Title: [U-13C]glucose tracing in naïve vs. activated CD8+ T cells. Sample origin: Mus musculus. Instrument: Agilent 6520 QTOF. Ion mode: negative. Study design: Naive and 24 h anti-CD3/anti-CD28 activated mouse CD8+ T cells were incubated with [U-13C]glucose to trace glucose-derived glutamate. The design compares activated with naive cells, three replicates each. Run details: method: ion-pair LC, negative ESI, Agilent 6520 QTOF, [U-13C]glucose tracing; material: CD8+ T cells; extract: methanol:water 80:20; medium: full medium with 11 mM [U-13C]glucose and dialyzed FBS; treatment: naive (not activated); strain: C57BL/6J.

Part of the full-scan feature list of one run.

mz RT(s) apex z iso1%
463.026 111 5.6e3 - -
319.002 111 5.6e3 - -
337.001 111 5.5e3 - -
344.999 111 5.2e3 - -
381.005 111 5.1e3 - -
287.001 111 5.0e3 - -
335.003 111 5.0e3 - -
285.002 111 4.8e3 - -
355.003 111 4.7e3 - -
545.023 111 4.6e3 - -
303.000 111 4.5e3 - -
331.003 111 4.4e3 - -
513.022 111 4.2e3 - -
301.006 111 4.2e3 - -
449.013 111 4.1e3 1 23
483.014 111 4.0e3 - -
321.006 111 4.0e3 - -
254.997 111 3.9e3 - -
595.020 111 3.8e3 1 22
563.025 111 3.8e3 1 26
499.016 111 3.8e3 - -
289.008 111 3.8e3 - -
321.216 112 2.3e4 1 18
117.019 112 2.1e4 - -
423.296 112 1.7e4 1 29
459.301 112 1.6e4 1 30
489.287 112 1.4e4 1 32
276.997 112 1.3e4 - -
309.003 112 1.1e4 - -
451.329 112 9.4e3 1 26
437.311 112 8.2e3 1 28
294.992 112 7.8e3 - -
259.003 112 7.3e3 - -
225.001 112 4.3e3 - -
257.002 112 3.7e3 - -
293.184 112 2.2e5 1 15
473.292 112 1.9e5 1 29
307.199 112 1.7e5 1 15
337.211 112 5.9e4 1 16
395.263 112 5.8e4 1 24
351.227 112 5.7e4 1 18
381.246 112 4.7e4 1 22
409.282 112 3.4e4 1 26
226.997 112 1.7e4 1 6
367.233 112 1.3e4 1 30
180.996 112 9.1e3 - -
479.361 112 9.0e3 1 32
389.221 112 4.0e3 - -
407.267 112 3.6e3 - -
265.152 112 2.6e5 1 13
279.167 112 4.9e4 1 15
353.215 112 2.8e4 1 19
194.991 112 2.8e4 - -
425.270 112 1.2e4 1 25
439.283 112 1.1e4 1 25
168.991 112 7.9e3 - -
339.206 112 2.7e5 1 21
130.993 112 1.7e4 - -
325.190 113 4.2e5 1 21
187.008 113 2.0e4 - -
176.999 113 1.2e4 - -
270.028 113 6.6e3 - -
311.174 113 3.6e5 1 19
162.984 113 1.6e4 - -
118.992 113 1.6e4 - -
134.963 113 9.1e3 - -
103.003 113 4.0e3 - -
136.960 113 3.6e3 - -
297.157 113 1.0e5 1 17
129.019 113 1.9e4 - -
303.204 113 8.0e3 1 18
363.226 113 7.4e3 1 21
144.992 113 3.8e4 1 3
283.115 113 2.6e4 1 17
335.194 113 9.3e3 1 17
101.002 113 3.6e3 - -
275.172 114 2.0e4 1 17
285.130 115 3.7e3 1 14
226.981 116 2.5e4 1 5
112.986 116 1.1e6 1 2
68.995 116 2.5e5 - -
126.904 119 3.7e3 - -
115.002 119 1.9e4 - -
216.984 119 6.7e3 1 11
242.015 119 3.9e3 - -
71.013 119 3.7e3 - -
100.960 120 2.2e4 - -
103.039 120 4.1e3 - -
304.080 121 1.8e4 1 18
139.007 121 1.5e4 1 5
267.093 122 8.4e3 1 12
269.134 122 7.1e3 1 17
207.013 124 5.3e3 1 14
371.063 124 6.1e3 1 27
218.105 126 6.1e3 - -
325.188 128 7.5e3 1 26
311.172 128 1.0e4 1 20
226.985 132 5.6e3 - -
113.078 133 3.5e4 - -
61.987 144 3.7e3 - -
226.990 152 4.3e3 - -
248.974 153 6.6e3 - -
114.999 156 3.9e3 - -
226.992 162 4.8e3 - -
117.019 164 4.9e3 1 8
248.973 173 7.5e3 - -
182.991 176 3.7e3 - -
144.996 176 4.5e3 - -
353.049 183 3.6e3 1 27
330.082 190 5.3e3 1 15
149.995 200 1.6e4 - -
296.988 201 6.8e3 - -
276.999 206 3.7e3 - -
279.062 207 4.0e3 - -
100.933 207 2.0e4 - -
244.994 207 5.0e3 1 11
144.923 207 8.5e3 - -
115.920 207 4.0e3 - -
226.993 208 7.4e3 - -
132.923 208 4.9e3 1 15
177.000 209 4.3e3 - -
194.991 209 8.4e3 - -
259.005 210 4.2e3 - -
248.984 210 4.0e3 - -
130.994 210 5.1e3 - -
144.999 215 8.2e3 - -
118.993 215 4.1e3 - -
162.992 216 4.6e3 - -
244.997 218 3.7e3 - -
265.150 219 3.7e3 - -
285.005 222 3.9e3 - -
267.012 222 4.5e3 - -
133.050 222 1.8e4 - -
117.006 223 4.1e3 - -
218.105 226 4.4e3 - -
114.994 227 3.8e3 - -
339.205 228 2.0e4 1 24
153.002 228 4.2e3 - -
113.078 228 4.0e4 - -
226.986 228 1.1e4 - -
325.189 229 4.2e4 1 20
311.173 229 3.9e4 1 19
297.157 230 1.2e4 1 18
307.116 231 1.9e4 - -
226.991 232 5.5e3 - -
165.019 235 7.6e3 - -
128.035 235 6.6e5 1 6
257.080 235 3.9e4 1 13
233.085 236 5.4e3 - -
219.070 236 7.2e3 - -
235.005 236 4.2e3 - -
161.045 237 4.4e3 - -
247.065 237 1.6e4 1 12
246.069 237 4.4e3 - -
175.028 237 5.6e3 - -
103.003 238 4.4e3 - -
115.000 238 3.7e3 - -
203.042 238 3.6e3 - -
100.958 239 7.4e3 - -
202.999 239 3.9e3 - -
269.134 239 6.1e3 1 19
119.035 240 1.1e4 1 7
147.030 242 4.2e4 - -
447.141 242 1.1e4 1 21
139.007 244 4.0e3 - -
61.988 245 1.1e4 - -
304.080 246 3.7e3 - -
371.065 251 1.1e4 1 20
133.014 255 1.8e4 - -
983.015 258 3.8e3 - -
173.010 259 1.1e4 - -
129.020 259 3.9e3 1 12
174.042 260 6.4e3 - -
447.142 261 2.0e4 1 21
353.055 262 7.1e4 1 20
133.992 262 6.6e3 - -
226.986 262 4.1e3 - -
273.131 263 2.3e4 2 29
128.011 263 1.2e4 1 7
112.986 263 3.5e5 - -
68.995 265 8.7e4 1 1
113.988 267 8.1e3 - -
270.946 275 9.9e3 - -
272.944 276 9.6e3 1 11
305.012 277 9.9e3 1 10
226.992 277 5.7e3 - -
128.010 278 1.8e4 1 12
588.331 280 4.2e3 1 36
568.362 280 1.8e4 1 32
566.347 281 2.2e4 1 29
436.283 281 6.6e3 1 26
498.288 282 5.8e3 1 35
540.331 283 5.2e4 1 27
530.303 283 4.3e3 1 32
538.315 284 3.8e3 1 30
568.362 286 1.8e4 1 29
480.309 286 7.9e3 1 28
588.330 286 4.5e3 1 31
478.293 287 4.1e3 1 32
566.347 287 2.0e4 1 30
436.283 287 5.5e3 1 26
540.331 289 5.2e4 1 25
530.301 289 4.0e3 1 28
452.278 289 4.7e3 1 31
175.024 289 2.6e4 1 9
452.278 294 3.9e3 1 33
966.001 295 6.3e3 - -
149.045 296 8.4e3 1 10
243.061 297 3.7e3 - -
135.031 299 4.5e3 1 12
119.035 304 3.9e3 - -
524.250 308 6.2e3 1 31
128.959 309 5.8e3 - -
524.245 310 7.2e3 1 36
248.080 311 4.0e3 - -
1033.988 312 8.8e3 1 28
289.067 312 5.9e3 1 15
151.025 314 7.1e3 - -
264.934 315 4.4e3 - -
157.036 316 1.4e4 - -
130.087 317 2.3e4 1 8
135.029 317 4.1e3 - -
168.066 318 7.2e3 1 12
204.038 318 5.0e3 1 14
146.081 319 4.1e3 1 12
196.074 319 7.9e3 - -
203.081 319 4.6e3 - -
191.019 320 3.5e4 1 9
164.071 320 6.5e3 1 16
124.991 321 3.2e4 1 3
132.867 321 3.9e3 - -
134.866 322 4.7e3 - -
160.842 327 1.9e4 1 3
164.836 327 5.5e3 - -
955.973 328 1.2e4 1 20
197.808 329 1.7e4 - -
199.805 329 8.5e3 - -
195.811 330 1.3e4 - -
179.057 332 4.8e3 - -
955.996 336 1.1e4 1 20
118.931 342 3.9e3 - -
1004.108 343 5.8e3 - -
1006.106 343 4.5e3 - -
1002.111 344 4.7e3 1 15
628.441 346 4.0e3 - -
330.705 346 1.2e4 - -
484.567 346 8.0e3 - -
780.307 346 5.9e3 - -
708.368 346 4.1e3 - -
258.768 346 2.0e4 - -
482.569 346 1.1e4 - -
480.572 346 8.8e3 - -
406.637 346 8.8e3 - -
558.502 346 7.2e3 - -
706.371 346 5.4e3 - -
704.374 346 5.2e3 - -
560.499 346 4.2e3 - -
260.765 347 1.2e4 - -
556.504 347 8.5e3 - -
630.438 347 7.0e3 - -
632.436 347 6.5e3 - -
554.507 347 6.3e3 - -
410.632 347 5.3e3 - -
782.303 347 4.5e3 1 16
778.309 347 4.3e3 - -
634.434 347 4.3e3 - -
108.902 347 1.5e5 - -
110.899 347 1.1e5 - -
332.702 347 2.4e4 - -
334.700 347 2.0e4 - -
256.770 347 1.4e4 - -
184.833 347 1.1e4 - -
182.836 347 1.0e4 - -
408.634 347 9.4e3 - -
404.639 347 4.1e3 - -
486.564 347 3.8e3 - -
262.762 347 3.8e3 - -
336.697 347 8.2e3 - -
186.830 347 4.6e3 - -
112.896 347 2.2e4 - -
197.807 352 1.6e4 1 4
195.811 352 1.2e4 - -
199.804 353 8.2e3 - -
160.842 354 1.3e4 - -
164.836 354 4.5e3 - -
957.971 354 4.1e3 - -
162.839 354 1.4e4 - -
215.032 354 6.3e3 1 9
112.986 355 1.7e5 1 2
68.996 355 4.0e4 - -
955.973 356 1.2e4 1 22
736.482 359 1.0e4 - -
734.484 359 7.9e3 - -
912.361 359 6.9e3 - -
738.479 360 8.2e3 - -
500.646 360 1.8e4 - -
674.527 360 6.5e3 - -
795.442 360 4.3e3 - -
618.564 360 2.0e4 1 31
272.799 360 1.6e4 - -
324.768 360 1.5e4 - -
382.728 360 7.7e3 - -
765.462 360 4.9e3 - -
154.881 361 1.1e4 - -
648.543 361 7.2e3 - -
498.648 361 6.2e3 - -
624.562 361 5.5e3 - -
1032.278 361 5.4e3 1 21
824.421 361 4.3e3 - -
266.808 361 4.7e4 - -
796.439 361 1.8e4 - -
970.321 361 8.8e3 1 31
647.545 361 5.2e3 - -
914.359 361 4.9e3 - -
974.319 361 4.6e3 - -
589.584 361 4.0e3 - -
823.423 361 3.7e3 - -
268.805 361 7.8e4 - -
560.603 361 2.1e4 - -
208.847 361 1.8e4 - -
386.722 361 1.6e4 - -
96.922 361 1.4e4 - -
792.445 361 1.4e4 - -
616.566 361 9.9e3 1 34
440.688 361 8.3e3 - -
1030.278 361 7.6e3 - -
968.324 361 7.6e3 - -
856.399 361 6.7e3 - -
850.405 361 6.3e3 1 38
790.448 361 6.2e3 1 21
590.583 361 4.6e3 - -
766.463 361 4.5e3 - -
556.608 361 4.3e3 - -
767.461 361 3.8e3 1 73
94.925 361 5.1e4 - -
270.802 361 5.0e4 - -
152.884 361 3.1e4 - -
150.887 361 3.0e4 - -
444.682 361 2.4e4 - -
442.685 361 2.2e4 - -
794.442 361 2.1e4 - -
620.561 361 1.9e4 1 25
562.600 361 1.8e4 - -
384.725 361 1.8e4 - -
558.606 361 1.5e4 - -
676.524 361 1.4e4 1 29
212.841 361 1.2e4 - -
852.402 361 1.0e4 1 36
330.759 361 9.9e3 - -
1026.284 361 6.8e3 1 31
448.676 361 6.2e3 - -
682.521 361 5.5e3 - -
966.326 361 4.1e3 1 30
825.421 361 3.8e3 1 78
591.582 361 3.7e3 - -
92.928 362 7.9e4 - -
210.844 362 2.4e4 - -
502.643 362 2.4e4 1 4
446.679 362 1.6e4 - -
798.438 362 1.1e4 - -
564.597 362 1.0e4 - -
650.541 362 5.1e3 - -
764.464 362 4.0e3 - -
328.762 362 2.3e4 - -
678.521 362 1.6e4 1 24
388.719 362 9.5e3 - -
1028.281 362 8.7e3 1 30
506.637 362 8.3e3 - -
649.542 362 6.3e3 - -
800.441 362 5.1e3 - -
735.484 362 4.0e3 - -
793.444 362 3.6e3 - -
326.765 362 2.9e4 - -
566.600 362 4.0e3 - -
910.363 362 6.0e3 1 51
737.482 362 4.2e3 - -
740.481 362 4.2e3 - -
858.402 362 3.8e3 - -
686.547 363 3.7e3 1 22
276.834 363 9.5e3 - -
280.828 363 6.8e3 - -
396.750 363 4.2e3 - -
630.588 363 3.7e3 - -
218.874 364 6.1e3 - -
220.871 364 6.0e3 - -
288.859 364 1.0e4 - -
228.902 364 9.9e3 - -
286.862 364 9.3e3 - -
230.900 364 6.3e3 - -
356.846 364 4.6e3 - -
354.848 364 4.5e3 - -
482.790 364 4.4e3 - -
550.777 364 4.1e3 - -
608.737 364 3.8e3 - -
102.957 364 4.3e4 - -
104.953 364 1.4e4 - -
296.890 364 1.3e4 - -
298.887 364 8.9e3 - -
364.877 364 7.9e3 - -
170.944 364 6.7e3 - -
